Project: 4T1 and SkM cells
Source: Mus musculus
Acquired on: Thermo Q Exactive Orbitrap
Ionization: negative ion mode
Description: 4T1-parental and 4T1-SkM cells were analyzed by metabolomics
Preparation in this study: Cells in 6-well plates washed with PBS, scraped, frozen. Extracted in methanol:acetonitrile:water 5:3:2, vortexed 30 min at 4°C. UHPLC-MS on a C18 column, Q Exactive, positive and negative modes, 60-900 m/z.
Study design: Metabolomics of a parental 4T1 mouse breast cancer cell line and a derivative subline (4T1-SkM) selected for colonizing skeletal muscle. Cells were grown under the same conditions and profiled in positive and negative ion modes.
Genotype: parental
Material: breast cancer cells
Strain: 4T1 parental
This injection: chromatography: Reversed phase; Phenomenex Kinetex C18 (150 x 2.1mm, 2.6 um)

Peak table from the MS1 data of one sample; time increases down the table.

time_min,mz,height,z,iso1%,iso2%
4.66,142.943,3.3e3,-,-,-
4.67,117.037,3.1e3,-,-,-
4.67,129.017,4.1e3,-,-,-
4.67,118.941,3.3e3,-,-,-
4.67,113.925,2.7e3,-,-,-
4.68,153.055,3.8e3,-,-,-
4.70,254.865,5.3e3,-,-,-
4.70,75.018,4.0e3,-,-,-
4.70,116.958,3.4e3,-,-,-
4.70,125.054,2.9e3,-,-,-
4.70,210.900,2.8e3,-,-,-
4.71,83.032,4.3e3,-,-,-
4.71,184.875,3.6e3,-,-,-
4.71,208.105,3.4e3,-,-,-
4.72,158.949,4.3e3,-,-,-
4.72,196.072,4.1e3,-,-,-
4.72,109.003,3.9e3,-,-,-
4.73,133.024,3.4e3,-,-,-
4.74,102.063,3.1e3,-,-,-
4.74,175.946,3.0e3,-,-,-
4.74,145.923,2.7e3,-,-,-
4.74,91.029,8.0e4,-,-,-
4.74,200.944,4.0e3,-,-,-
4.74,139.075,3.6e3,-,-,-
4.74,155.082,3.1e3,-,-,-
4.75,235.100,3.4e3,-,-,-
4.75,167.070,3.2e3,-,-,-
4.75,135.066,3.1e3,-,-,-
4.75,120.037,2.8e3,-,-,-
4.76,100.998,8.1e3,-,-,-
4.76,377.005,4.4e3,-,-,-
4.76,343.140,3.7e3,-,-,-
4.76,262.819,3.5e3,-,-,-
4.76,176.046,3.2e3,-,-,-
4.76,236.921,3.0e3,-,-,-
4.77,172.141,3.7e3,-,-,-
4.77,123.030,3.5e3,-,-,-
4.78,138.018,5.4e3,-,-,-
4.79,144.110,4.2e3,-,-,-
4.79,138.055,3.2e3,-,-,-
4.81,192.077,4.1e3,-,-,-
4.81,197.118,3.6e3,-,-,-
4.81,144.029,3.6e3,-,-,-
4.81,138.986,3.6e3,-,-,-
4.82,154.974,4.7e3,-,-,-
4.82,216.013,3.4e3,-,-,-
4.83,154.086,3.7e3,-,-,-
4.83,203.904,3.3e3,-,-,-
4.84,157.011,4.1e3,-,-,-
4.84,122.966,3.5e3,-,-,-
4.84,180.925,2.9e3,-,-,-
4.85,91.029,8.1e4,-,-,-
4.85,173.046,4.6e3,-,-,-
4.85,391.021,3.7e3,-,-,-
4.85,274.880,3.6e3,-,-,-
4.86,172.141,3.0e3,-,-,-
4.86,96.044,2.9e3,-,-,-
4.87,121.030,6.8e3,-,-,-
4.87,178.941,3.5e3,-,-,-
4.87,343.140,3.3e3,-,-,-
4.87,111.044,4.6e3,-,-,-
4.87,188.887,4.1e3,-,-,-
4.87,209.004,3.8e3,-,-,-
4.87,183.138,3.5e3,-,-,-
4.87,179.070,3.0e3,-,-,-
4.87,158.045,2.9e3,-,-,-
4.88,129.018,4.5e3,-,-,-
4.88,187.888,3.5e3,-,-,-
4.88,351.203,3.5e3,-,-,-
4.88,100.924,2.9e3,-,-,-
4.89,91.029,7.7e4,-,-,-
4.89,149.054,3.9e3,-,-,-
4.89,206.905,3.5e3,-,-,-
4.89,172.027,2.8e3,-,-,-
4.91,208.105,3.4e3,-,-,-
4.91,141.049,2.9e3,-,-,-
4.91,165.077,2.8e3,-,-,-
4.92,183.077,2.8e3,-,-,-
4.92,172.072,2.8e3,-,-,-
4.92,125.054,3.4e3,-,-,-
4.92,102.063,2.9e3,-,-,-
4.95,214.083,2.5e3,-,-,-
4.97,143.915,4.0e3,-,-,-
